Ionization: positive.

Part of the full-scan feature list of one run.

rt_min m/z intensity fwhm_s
17.15 660.514 7.4e1 4
17.15 403.299 6.6e1 16
17.15 322.298 6.2e1 12
17.15 582.482 6.2e1 5
17.15 413.273 5.2e1 8
17.15 689.660 4.6e1 6
17.15 349.295 4.3e1 5
17.16 452.402 1.2e2 61
17.16 558.478 1.2e2 32
17.16 610.615 1.1e2 8
17.16 714.618 1.1e2 4
17.16 530.450 1.0e2 7
17.16 525.511 8.4e1 12
17.16 727.620 6.4e1 15
17.16 457.356 6.3e1 7
17.16 781.613 4.0e1 3
17.17 585.487 1.3e2 7
17.17 746.573 1.0e2 21
17.17 437.382 9.4e1 12
17.17 659.520 8.0e1 5
17.17 354.286 6.2e1 9
17.17 103.958 4.6e1 12
17.17 484.494 4.3e1 3
17.17 493.441 1.2e2 10
17.17 559.481 1.2e2 6
17.17 495.453 1.1e2 5
17.17 393.320 1.0e2 12
17.17 408.359 9.9e1 8
17.17 429.317 9.4e1 15
17.17 742.625 7.9e1 3
17.17 421.345 6.9e1 4
17.17 397.339 6.8e1 17
17.17 433.345 5.4e1 8
17.18 505.436 1.2e2 3
17.18 473.369 1.2e2 16
17.18 561.505 1.0e2 3
17.18 674.639 9.2e1 8
17.18 619.594 8.9e1 5
17.18 692.694 6.6e1 12
17.18 788.605 5.9e1 3
17.18 611.629 5.2e1 7
17.18 146.980 5.1e1 4
17.19 424.368 1.3e2 57
17.19 520.475 1.3e2 30
17.19 589.531 1.2e2 7
17.19 698.604 1.0e2 8
17.19 478.426 9.7e1 8
17.19 595.492 8.8e1 5
17.19 102.087 7.1e1 5
17.19 474.386 6.2e1 9
17.19 336.295 6.0e1 5
17.19 688.519 5.5e1 4
17.19 786.637 4.2e1 7
17.19 358.266 4.0e1 6
17.20 599.513 1.3e2 8
17.20 595.591 8.9e1 7
17.20 713.598 6.4e1 6
17.20 471.362 6.2e1 10
17.20 511.399 5.5e1 4
17.20 460.379 5.2e1 4
17.20 434.368 4.5e1 4
17.20 416.310 3.7e1 2
17.21 549.502 1.2e2 6
17.21 461.378 1.2e2 24
17.21 627.536 1.1e2 8
17.21 569.474 1.1e2 11
17.21 701.593 9.8e1 4
17.21 616.474 9.5e1 4
17.21 462.394 8.9e1 12
17.21 658.628 8.6e1 5
17.21 712.611 8.4e1 5
17.21 611.515 7.3e1 5
17.21 412.377 5.6e1 6
17.21 619.437 5.3e1 4
17.21 369.308 4.8e1 8
17.21 737.582 4.8e1 5
17.22 494.453 1.3e2 34
17.22 584.494 1.3e2 14
17.22 520.466 1.3e2 7
17.22 642.567 1.2e2 5
17.22 579.555 1.1e2 9
17.22 493.436 1.1e2 9
17.22 539.522 1.0e2 12
17.22 533.363 8.1e1 12
17.22 609.514 7.7e1 4
17.22 359.239 4.7e1 5
17.23 630.589 1.2e2 9
17.23 644.605 1.0e2 17
17.23 492.443 9.8e1 11
17.23 439.388 9.8e1 9
17.23 687.595 8.4e1 7
17.23 486.388 5.3e1 5
17.23 689.662 5.3e1 6
17.23 409.351 4.8e1 10
17.23 546.490 1.3e2 39
17.23 575.513 1.2e2 3
17.23 660.632 1.2e2 19
17.23 577.532 1.1e2 3
17.23 509.477 1.1e2 12
17.23 650.652 1.0e2 5
